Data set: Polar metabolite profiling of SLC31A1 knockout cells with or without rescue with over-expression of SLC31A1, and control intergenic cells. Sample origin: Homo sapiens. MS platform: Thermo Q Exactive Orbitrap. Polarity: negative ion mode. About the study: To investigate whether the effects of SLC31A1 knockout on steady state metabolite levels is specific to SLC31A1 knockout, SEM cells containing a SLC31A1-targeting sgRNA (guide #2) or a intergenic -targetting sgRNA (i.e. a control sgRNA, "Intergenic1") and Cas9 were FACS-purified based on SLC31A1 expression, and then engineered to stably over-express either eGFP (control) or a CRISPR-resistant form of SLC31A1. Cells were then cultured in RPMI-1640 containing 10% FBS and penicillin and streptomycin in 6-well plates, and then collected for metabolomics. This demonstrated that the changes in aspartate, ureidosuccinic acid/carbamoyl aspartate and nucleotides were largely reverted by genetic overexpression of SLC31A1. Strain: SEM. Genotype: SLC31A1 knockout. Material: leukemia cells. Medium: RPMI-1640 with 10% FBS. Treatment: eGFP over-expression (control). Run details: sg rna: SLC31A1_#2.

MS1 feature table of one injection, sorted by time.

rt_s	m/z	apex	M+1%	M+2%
603	175.018	3.3e5	-	-
603	125.002	3.2e5	-	-
605	248.984	1.5e6	-	-
605	326.961	7.7e5	-	-
605	212.020	5.3e5	-	-
605	385.996	4.4e5	-	-
605	332.039	4.0e5	-	-
605	455.064	3.5e5	-	-
605	792.936	3.5e5	-	-
605	502.024	3.2e5	-	-
605	435.078	3.1e5	-	-
606	371.020	1.2e6	-	-
606	697.052	4.3e5	-	-
606	271.932	2.9e6	15	-
606	398.019	1.6e6	-	-
606	268.937	1.6e6	-	-
606	402.987	1.3e6	16	-
606	525.038	1.3e6	-	-
606	683.056	7.6e5	33	14
606	401.991	7.0e5	-	-
606	259.057	6.9e5	-	-
606	272.930	6.6e5	-	-
606	448.996	5.5e5	-	-
606	351.006	5.1e5	-	-
606	274.980	4.9e5	-	-
606	154.996	4.9e5	-	-
606	370.023	4.5e5	-	-
606	412.064	4.2e5	-	-
606	196.895	3.9e5	-	-
606	260.071	3.6e5	-	-
606	226.083	3.4e5	-	-
606	148.994	3.1e5	-	-
606	229.012	3.0e5	-	-
607	568.975	4.9e5	-	-
607	384.977	3.6e5	-	-
608	348.909	1.4e6	16	-
608	192.988	1.0e6	-	-
608	178.884	7.9e5	-	-
608	212.963	6.7e5	-	-
608	386.980	6.5e5	-	-
